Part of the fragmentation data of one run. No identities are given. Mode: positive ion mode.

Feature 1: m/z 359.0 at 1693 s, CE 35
strong (>30%): 341.1
medium (5-30%): 358.7 342.0 340.3 315.0 268.2
weak (<5%): 339.2 331.1 329.1 326.8 323.0 317.9 316.0 313.8 313.1 297.0 271.1 270.1 269.1 265.1 254.3 187.1

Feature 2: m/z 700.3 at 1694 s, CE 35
strong (>30%): 682.3 681.5 664.0 585.7
medium (5-30%): 683.5 680.0 678.9 677.6 669.7 668.0 667.2 665.0 655.9 653.9 606.9 606.1 586.5 553.3 454.3 347.3 341.2 232.2

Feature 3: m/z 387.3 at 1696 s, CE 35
strong (>30%): 369.0
medium (5-30%): 387.0 369.9 368.3 367.0 359.0 357.2 352.2 351.1 346.0 343.0 293.9 292.8 175.1
weak (<5%): 371.0 360.1 344.0 341.0 329.1 327.1 273.1 271.9

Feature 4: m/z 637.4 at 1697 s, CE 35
strong (>30%): 620.0 619.1 618.3
medium (5-30%): 628.0 620.7 617.1 609.1 602.7 601.8 600.8 599.0 593.0 590.8 588.4 577.4 543.9 543.0 523.0 500.9 463.4 332.3 251.1

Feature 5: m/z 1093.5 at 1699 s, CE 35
strong (>30%): 1075.5 734.4 717.4 688.1 619.3 488.1
medium (5-30%): 1076.5 1074.7 1057.6 1049.6 801.2 716.4 706.3 671.2 670.2 618.6 606.4 475.3 470.1 388.3 377.1 360.1

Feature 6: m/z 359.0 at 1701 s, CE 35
strong (>30%): 341.1
medium (5-30%): 358.9 342.1 340.4 338.8 331.0 326.9 323.1 315.0 270.0 269.2
weak (<5%): 330.2 328.9 317.0 300.8 271.0 268.2 266.0 265.0 254.3 245.0 187.1

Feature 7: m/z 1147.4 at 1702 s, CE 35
strong (>30%): 1129.5 1128.4 1111.4
medium (5-30%): 1117.5 1116.5 1110.6 1108.6 1107.9 1103.3 1102.7 1099.2 1085.5 1084.4 1081.4 1067.5 1055.5 1039.1 1037.4 1018.8 1001.4 1000.3 983.2

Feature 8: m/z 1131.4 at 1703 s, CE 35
strong (>30%): 1113.8 1113.1 1087.5 1069.3
medium (5-30%): 1101.3 1095.3 1093.1 1070.5 1067.3 1057.1 1051.5 1039.5 1036.3 1016.6 1003.6 1002.7 984.9 959.8 959.1 923.8 868.5 475.4

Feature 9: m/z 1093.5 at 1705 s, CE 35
strong (>30%): 1076.5 1075.5 734.4 688.1 619.1 488.1
medium (5-30%): 1074.8 1057.4 801.2 717.4 716.5 706.2 671.3 670.4 653.1 606.3 601.2 475.4 470.0 388.3 360.1 342.1

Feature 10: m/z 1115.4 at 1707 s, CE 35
strong (>30%): 987.5
medium (5-30%): 1097.4 970.3 853.5 756.5 738.5 628.4
weak (<5%): 1098.5 1096.4 1079.4 1071.4 969.3 943.3 859.3 841.4 739.5 611.4 610.2 500.3

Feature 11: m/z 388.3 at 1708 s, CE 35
strong (>30%): 371.0 370.0
medium (5-30%): 379.3 369.3 367.9 361.0 360.4 359.7 353.2 352.3 351.5 346.9 344.3 343.4 342.1 295.0 294.1 242.2 175.1 147.0
weak (<5%): 348.0 218.2

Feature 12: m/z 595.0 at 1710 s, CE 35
strong (>30%): 577.3 576.6 558.9 418.1 266.1
medium (5-30%): 594.7 585.5 578.3 575.0 572.4 551.0 549.0 536.0 535.2 532.9 508.8 501.0 481.2 480.4 475.1 352.2 265.0

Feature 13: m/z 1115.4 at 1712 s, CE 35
strong (>30%): 1097.5 987.4
medium (5-30%): 1096.5 1078.9 970.4 969.4 853.5 756.5 628.4
weak (<5%): 1098.6 1079.5 1075.2 1000.9 951.4 941.5 859.4 782.3 739.7 738.7 611.4 583.5

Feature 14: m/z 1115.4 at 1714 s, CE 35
strong (>30%): 1097.6 987.4
medium (5-30%): 1096.4 970.3 969.3 853.5 756.5 738.5 628.4 611.2 610.2
weak (<5%): 1098.6 1095.3 1084.3 1081.0 1079.5 1075.5 1070.9 954.6 841.3 728.4 565.4

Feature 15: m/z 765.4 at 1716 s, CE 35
strong (>30%): 747.8 746.9 728.8 650.8
medium (5-30%): 748.6 746.1 744.9 743.5 732.5 729.8 718.9 703.2 701.2 651.7 629.0 619.1 591.3 520.1 506.3 471.2 393.2 373.1

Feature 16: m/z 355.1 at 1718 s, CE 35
strong (>30%): 267.1
medium (5-30%): 337.0 336.4 311.0 284.9
weak (<5%): 354.7 339.0 337.9 327.2 319.0 314.0

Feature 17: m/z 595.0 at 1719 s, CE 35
strong (>30%): 577.0 418.0
medium (5-30%): 594.6 585.7 578.1 576.1 575.0 574.1 566.9 559.0 557.1 549.2 500.9 481.0 475.2 472.0 386.2 352.2 266.1
weak (<5%): 572.2 501.9 232.1

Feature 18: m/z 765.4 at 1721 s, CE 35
strong (>30%): 747.9 747.2 746.5 650.8
medium (5-30%): 750.2 744.8 730.0 729.1 726.5 718.9 718.2 705.8 701.5 629.3 619.4 520.0 506.3 492.0 471.0 393.3 373.1 260.0

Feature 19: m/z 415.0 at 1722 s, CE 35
strong (>30%): 397.0 396.4 326.9
medium (5-30%): 414.8 398.0 395.0 394.0 387.2 386.4 385.0 384.2 379.0 371.0 354.2 344.3 321.0
weak (<5%): 370.4 368.9 352.0 344.9 342.1 328.6

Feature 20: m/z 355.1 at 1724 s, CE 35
strong (>30%): 266.9
medium (5-30%): 337.0 285.0
weak (<5%): 354.7 339.1 338.0 336.2 327.1 318.9 311.1 269.1

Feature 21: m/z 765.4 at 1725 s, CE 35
strong (>30%): 748.1 747.0 728.9 651.1
medium (5-30%): 756.1 746.2 745.0 735.3 729.8 726.7 721.3 720.0 719.0 705.7 651.9 629.8 628.6 520.2 506.2 393.3 373.2 360.1

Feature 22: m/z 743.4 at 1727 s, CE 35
strong (>30%): 725.7 724.9 629.0
medium (5-30%): 734.3 727.2 726.4 724.1 713.2 707.8 707.0 704.9 699.7 699.0 697.8 696.8 680.5 649.8 649.0 628.2 607.2 436.2 320.2

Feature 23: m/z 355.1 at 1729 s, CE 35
strong (>30%): 337.0 267.0
medium (5-30%): 285.0
weak (<5%): 354.9 339.1 336.2 327.1 313.9 311.1 284.1 269.1

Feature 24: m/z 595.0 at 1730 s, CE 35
strong (>30%): 577.5 576.6 558.8 418.1 266.0
medium (5-30%): 575.9 575.0 557.8 556.7 550.9 550.1 549.2 548.6 535.1 513.0 500.9 481.2 480.5 475.0 472.3 467.5 351.9

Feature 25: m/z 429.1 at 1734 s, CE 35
strong (>30%): 410.8 341.0
medium (5-30%): 428.9 412.0 409.0 393.0 384.9 383.1 358.6 357.4 335.0
weak (<5%): 413.0 409.9 401.0 400.0 399.3 393.9 387.4 369.1 368.2 355.0 354.1

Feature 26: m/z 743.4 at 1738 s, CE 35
strong (>30%): 725.6 724.7 628.9
medium (5-30%): 726.6 723.0 714.6 713.3 707.9 706.9 704.7 699.7 699.0 696.9 683.7 681.1 679.9 648.9 646.9 629.9 607.0 337.2 255.1

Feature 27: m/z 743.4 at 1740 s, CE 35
strong (>30%): 725.7 724.8 699.3 628.8
medium (5-30%): 723.1 715.2 713.2 712.3 709.1 707.9 707.1 706.3 704.9 697.7 696.7 683.7 649.0 648.2 645.2 629.8 610.9 606.8

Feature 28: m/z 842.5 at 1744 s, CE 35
strong (>30%): 824.4
medium (5-30%): 823.2 821.8 812.7 806.8 806.0 803.7 798.3 797.0 795.6 783.6 782.5 780.7 769.9 753.9 747.7 728.9 727.8 706.2 553.1 272.1
weak (<5%): 778.5

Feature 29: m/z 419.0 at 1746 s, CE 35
strong (>30%): 401.0 400.3
medium (5-30%): 403.1 401.9 399.0 389.4 383.1 374.9 373.0 329.9 324.9
weak (<5%): 391.2 381.2 375.7 374.1 363.0 347.8 347.1 343.0 330.9 305.1 289.2

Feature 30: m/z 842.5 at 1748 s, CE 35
strong (>30%): 825.5 824.6 823.8 805.9 798.4 728.0
medium (5-30%): 822.0 814.8 812.1 806.8 796.2 795.4 782.8 747.8 745.9 728.7 726.9 713.2 705.9 553.3 535.3 436.2

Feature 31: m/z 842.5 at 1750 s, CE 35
strong (>30%): 824.6 823.9 823.3 806.4 805.7 795.6 727.7
medium (5-30%): 825.6 804.2 798.6 798.0 796.5 787.8 782.6 778.6 767.3 728.8 725.7 705.6 535.0 436.8 265.0

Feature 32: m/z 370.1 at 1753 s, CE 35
strong (>30%): 352.0 351.1 271.0
medium (5-30%): 370.0 353.0 350.0 342.2 341.1 334.1 328.9 327.1 325.3 323.8 311.2 308.1 298.2 282.1 281.1 253.0
weak (<5%): 334.9 326.1 280.5

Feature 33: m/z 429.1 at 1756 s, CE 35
strong (>30%): 411.0 410.4 341.1
medium (5-30%): 428.8 411.9 409.1 392.9 386.9 384.9 384.1 383.1 370.8 368.1 366.0 358.9 358.0 335.0
weak (<5%): 393.8 387.8 343.2 330.6 316.2

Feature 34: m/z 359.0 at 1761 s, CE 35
strong (>30%): 341.0
medium (5-30%): 358.7 315.1 270.1
weak (<5%): 342.4 339.1 331.0 329.0 327.0 322.8 321.1 317.9 287.2 270.9 269.1 265.1 245.0

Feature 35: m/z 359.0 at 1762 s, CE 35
strong (>30%): 340.9
medium (5-30%): 358.9 342.0 315.1 270.0
weak (<5%): 338.9 330.8 327.0 323.0 317.9 317.2 314.3 313.1 288.1 270.9 269.0 264.9 254.2

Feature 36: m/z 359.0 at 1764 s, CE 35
strong (>30%): 341.0
medium (5-30%): 358.9 342.0 340.4 338.9 323.2 317.9 315.2 314.5 313.1 270.1
weak (<5%): 331.2 329.1 327.1 322.3 303.1 301.0 271.0 269.0 268.1 267.3 265.0

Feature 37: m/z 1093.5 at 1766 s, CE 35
strong (>30%): 1075.8 1074.9 619.2 488.1
medium (5-30%): 1072.6 1072.0 1057.5 1049.8 1047.9 1031.4 1020.5 1018.9 1011.1 978.9 957.4 909.8 801.3 734.3 717.4 688.1 671.3 360.1

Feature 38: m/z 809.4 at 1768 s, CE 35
strong (>30%): 790.9 745.5
medium (5-30%): 792.1 789.6 788.9 779.0 777.0 773.9 773.0 770.9 765.0 763.0 749.6 734.9 714.8 710.8 695.0 694.3 673.1 658.4 564.0 417.1

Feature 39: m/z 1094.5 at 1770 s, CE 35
strong (>30%): 1076.5 1075.5 688.6 619.2 488.1
medium (5-30%): 1077.7 1058.6 1057.7 1050.5 1032.5 800.9 735.6 734.4 717.6 706.2 687.9 670.1 620.2 601.6 489.1 475.5 342.0

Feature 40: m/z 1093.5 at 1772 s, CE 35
strong (>30%): 1079.0 1076.5 1075.7 1074.6 1072.9 1066.6 1057.4 1056.7 1046.5 978.7 801.1 734.5 688.2 619.4 618.7 614.3 488.1 469.9
medium (5-30%): 1013.5 994.6 957.9 706.1

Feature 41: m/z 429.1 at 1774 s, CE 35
strong (>30%): 411.0 410.2 341.0
medium (5-30%): 428.8 412.0 408.9 401.0 392.9 387.8 385.0 382.9 375.0 358.5 356.8 335.0 315.0
weak (<5%): 399.9 398.7 386.0 384.1 371.1 366.3

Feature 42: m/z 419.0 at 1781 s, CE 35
strong (>30%): 401.1 400.3
medium (5-30%): 418.7 403.1 402.1 399.0 383.0 381.0 375.1 374.2 358.7 330.0 325.0
weak (<5%): 398.0 391.5 390.6 373.3 331.2 329.0 321.3 304.6 292.5

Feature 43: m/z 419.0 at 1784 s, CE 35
strong (>30%): 401.0
medium (5-30%): 418.8 403.0 401.9 400.2 399.0 382.8 380.9 374.8 329.9 325.0
weak (<5%): 391.1 389.1 377.6 375.9 373.5 363.1 357.4 331.2 329.1 323.4 307.1

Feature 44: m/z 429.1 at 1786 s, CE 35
strong (>30%): 411.0 410.3 341.0
medium (5-30%): 429.0 412.0 409.1 401.0 392.9 385.1 384.1 374.7 358.2 357.3 335.0 315.0
weak (<5%): 402.2 398.9 388.0 387.3 371.2 369.0 333.1

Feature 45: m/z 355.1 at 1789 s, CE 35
strong (>30%): 336.9 267.0
medium (5-30%): 285.0
weak (<5%): 354.8 339.0 338.0 336.2 334.9 326.4 311.0 309.1 284.4 269.1 261.0

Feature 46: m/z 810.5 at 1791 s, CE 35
strong (>30%): 792.7 791.9 773.9 746.4 745.4 695.8 682.4 664.6 522.4
medium (5-30%): 794.1 774.6 763.9 756.7 713.6 696.8 674.1 663.9 636.5 593.5 565.1 494.2 423.0

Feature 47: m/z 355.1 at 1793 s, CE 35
strong (>30%): 337.0 267.0
medium (5-30%): 339.1 336.3 284.9
weak (<5%): 354.8 338.0 314.0 311.0 284.1 267.8 260.9

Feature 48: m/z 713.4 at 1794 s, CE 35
strong (>30%): 695.9 695.0 598.8
medium (5-30%): 694.4 693.1 677.8 676.8 675.1 669.2 668.1 666.8 638.4 620.0 619.0 616.7 577.4 567.4 496.2 468.3 450.5 425.3 397.2

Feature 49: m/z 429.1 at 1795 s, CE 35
strong (>30%): 411.0 410.2 341.0
medium (5-30%): 429.0 412.1 409.1 393.0 387.3 385.2 384.6 375.0 358.7 358.0 357.1 335.0 314.7
weak (<5%): 400.8 388.2 386.1 365.9 353.2 352.5

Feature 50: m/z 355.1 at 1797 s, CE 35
strong (>30%): 267.0
medium (5-30%): 337.0 336.3 284.9
weak (<5%): 355.0 338.9 337.8 327.0 319.0 313.8 311.0 261.0

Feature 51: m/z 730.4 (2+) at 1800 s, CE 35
strong (>30%): 1161.5 1047.6 1046.5 975.6 876.5 713.2 712.1 711.4 693.8 674.1 645.3 632.3 616.0 584.4
medium (5-30%): 1162.6 1070.4 976.6 828.5 721.4 710.0 485.3 414.2

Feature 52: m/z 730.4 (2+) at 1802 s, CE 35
strong (>30%): 1161.6 1046.5 975.6 876.5 713.3 674.1 645.4 632.4 584.3
medium (5-30%): 1256.7 1162.7 1070.6 1047.5 976.7 877.6 828.5 747.3 712.5 711.7 485.4 414.2 390.2

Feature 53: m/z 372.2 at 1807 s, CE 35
strong (>30%): 354.1 283.1
medium (5-30%): 355.2 343.2 337.2 336.1 327.2 310.2 301.2 257.2 256.2 186.1
weak (<5%): 356.1 344.1 342.5 330.8 326.1 325.1 255.1 254.2 209.1 129.0

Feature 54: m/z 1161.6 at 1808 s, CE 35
strong (>30%): 1144.6 1143.6 1046.5 940.4 841.4 698.1 632.6 454.2
medium (5-30%): 922.3 876.4 859.5 825.2 811.1 793.5 772.3 747.3 712.3 643.4 599.3 583.2 487.2 390.3

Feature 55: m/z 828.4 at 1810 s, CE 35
strong (>30%): 810.5 809.9 792.5
medium (5-30%): 811.4 809.1 800.4 791.8 783.1 782.1 780.0 779.1 739.5 713.7 713.0 697.3 695.6 693.1 658.6 640.3 600.3 584.4 414.3

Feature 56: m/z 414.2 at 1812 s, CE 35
strong (>30%): 396.2
medium (5-30%): 397.2 395.5 379.2 378.2 352.4 329.3 301.2 299.2 283.2 281.2 280.2 244.2 226.2 209.2 129.1
weak (<5%): 384.0 370.1 327.1 266.1 188.1 186.1

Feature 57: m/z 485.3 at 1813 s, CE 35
strong (>30%): 467.2 396.3
medium (5-30%): 468.1 466.4 457.3 449.1 440.6 414.2 400.1 391.1 370.3 352.4 315.1 283.2 226.1
weak (<5%): 456.2 378.2 372.2 357.2 299.3 297.1 186.2

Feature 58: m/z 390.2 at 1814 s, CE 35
strong (>30%): 373.0 372.1 204.1 186.1
medium (5-30%): 371.4 360.3 355.2 354.0 348.8 347.0 345.9 337.3 297.0 296.0 187.1 147.1 130.0 129.1
weak (<5%): 332.3 302.7 244.2 159.1

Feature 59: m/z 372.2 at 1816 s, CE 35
strong (>30%): 355.1 354.1 283.1
medium (5-30%): 353.5 343.2 337.1 336.0 330.9 329.1 310.2 257.1 256.1 186.2
weak (<5%): 371.8 356.1 352.2 344.4 341.7 328.0 327.0 326.2 325.1

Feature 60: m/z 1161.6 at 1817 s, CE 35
strong (>30%): 1143.5 1046.6 841.2 810.7 698.0
medium (5-30%): 1144.4 1142.6 1125.2 1124.3 958.4 940.4 916.5 811.4 793.4 747.5 673.5 656.9 632.6 519.3 454.3 390.3 354.6

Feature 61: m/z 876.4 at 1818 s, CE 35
strong (>30%): 858.5
medium (5-30%): 857.9 857.3 856.2 840.6 839.8 832.9 829.8 816.6 762.2 761.6 747.3 724.8 632.4 390.3
weak (<5%): 855.5 822.5 811.9 739.5 655.3 538.1 413.2

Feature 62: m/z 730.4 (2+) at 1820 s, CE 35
strong (>30%): 1162.6 1161.6 1046.5 975.6 876.4 828.5 747.5 713.1 712.1 674.1 645.8 632.4 584.4
medium (5-30%): 1256.6 1070.6 1047.5 976.6 877.4 721.5 485.3 414.3 390.2

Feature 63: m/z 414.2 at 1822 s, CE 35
strong (>30%): 396.2
medium (5-30%): 397.1 395.4 378.2 352.2 329.3 327.0 301.1 299.2 280.2 244.2 226.1 129.1
weak (<5%): 384.1 379.3 370.1 342.1 321.0 319.9 298.3 283.3 281.3

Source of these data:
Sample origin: Homo sapiens
Acquired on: Thermo LTQ XL
Sample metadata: fraction: gel slice 9; treatment: exercise on treadmill; material: sweat; method: gel loaded with 175ug_Peptide; chromatography: Reversed phase; Easy-Spray PepMap 50µm x 150µm, 100Å, 2µm
Dataset: The in-gel proteomic characterization of exercise-induced sweat - (part III)
